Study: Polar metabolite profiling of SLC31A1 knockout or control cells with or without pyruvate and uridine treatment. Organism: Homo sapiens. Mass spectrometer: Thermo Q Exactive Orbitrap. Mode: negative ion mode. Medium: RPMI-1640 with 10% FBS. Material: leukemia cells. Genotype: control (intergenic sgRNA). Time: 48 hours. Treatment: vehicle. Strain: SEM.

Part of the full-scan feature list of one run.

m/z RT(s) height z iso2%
689.744 1096 1.1e5 1 -
684.742 1096 1.0e5 - -
286.917 1097 3.0e5 - -
750.715 1097 2.8e5 - -
856.680 1097 2.8e5 - -
285.933 1097 2.4e5 - -
656.756 1097 1.8e5 1 -
392.881 1097 1.7e5 - -
742.724 1097 1.7e5 - -
709.740 1097 1.5e5 - -
762.724 1097 1.2e5 - -
325.925 1097 1.1e5 - -
477.811 1097 1.1e5 1 -
206.929 1097 8.3e4 - -
770.711 1097 7.0e4 - -
795.708 1097 7.0e4 - -
364.860 1098 7.9e4 - -
472.809 1098 7.5e5 - -
538.780 1098 5.3e5 1 15
644.747 1098 4.0e5 1 14
578.774 1098 3.4e5 1 17
383.857 1098 2.5e5 - -
311.881 1098 1.9e5 - -
96.977 1098 1.5e5 - -
611.762 1098 1.1e5 - -
664.744 1098 9.8e4 1 -
758.701 1098 9.5e4 - -
978.619 1098 9.3e4 - -
697.731 1098 8.3e4 - -
424.829 1099 3.0e5 1 -
474.807 1099 1.3e5 - -
206.912 1100 5.8e5 - -
371.847 1100 2.1e5 1 -
872.654 1100 1.6e5 - -
288.896 1100 1.5e5 - -
206.918 1100 1.5e5 - -
619.749 1100 1.0e5 1 -
272.901 1100 8.2e4 - -
485.798 1101 7.4e4 1 -
432.816 1101 1.4e6 1 13
594.748 1101 1.8e5 - -
766.689 1101 1.7e5 - -
391.842 1101 1.3e5 1 -
246.910 1101 1.3e5 - -
652.735 1101 1.0e5 1 -
448.847 1101 8.2e4 - -
672.730 1101 7.9e4 1 -
994.592 1101 7.8e4 - -
713.705 1101 7.8e4 - -
554.756 1102 3.6e5 - -
327.855 1102 9.1e4 - -
325.868 1102 7.7e4 - -
627.736 1102 7.0e4 - -
180.932 1103 3.4e5 - -
220.945 1103 3.0e5 - -
660.721 1103 2.5e5 1 19
205.917 1103 2.3e5 - -
180.952 1103 1.8e5 - -
782.662 1103 1.8e5 - -
219.961 1103 1.3e5 - -
203.929 1103 1.1e5 - -
668.708 1103 9.1e4 1 -
301.907 1103 8.3e4 - -
680.719 1103 8.3e4 - -
700.715 1103 7.1e4 - -
488.783 1104 4.5e5 1 -
382.819 1104 8.3e5 1 23
328.850 1104 3.6e5 - -
368.843 1104 2.3e5 - -
450.788 1104 1.8e5 - -
610.724 1104 1.3e5 - -
888.628 1104 1.2e5 - -
285.875 1104 1.1e5 - -
379.834 1104 9.8e4 1 -
607.737 1104 9.3e4 1 -
493.785 1104 8.9e4 - -
466.762 1105 1.1e5 - -
556.754 1105 1.0e5 - -
532.772 1105 7.1e4 - -
276.854 1106 9.7e5 1 -
448.790 1106 7.6e5 - -
504.756 1106 2.3e5 - -
570.730 1106 2.0e5 1 31
119.002 1106 1.9e5 - -
184.930 1106 1.9e5 - -
302.891 1106 1.8e5 - -
200.942 1106 1.5e5 - -
440.803 1106 1.4e5 - -
490.781 1106 1.1e5 - -
904.601 1106 8.6e4 - -
441.803 1106 8.4e4 - -
300.873 1106 7.0e4 - -
548.746 1106 7.0e4 - -
320.844 1107 9.6e4 - -
139.976 1107 1.6e6 - -
342.826 1107 9.7e5 1 21
198.906 1107 6.3e5 - -
161.958 1107 4.2e5 - -
140.940 1107 3.0e5 - -
118.958 1107 2.9e5 - -
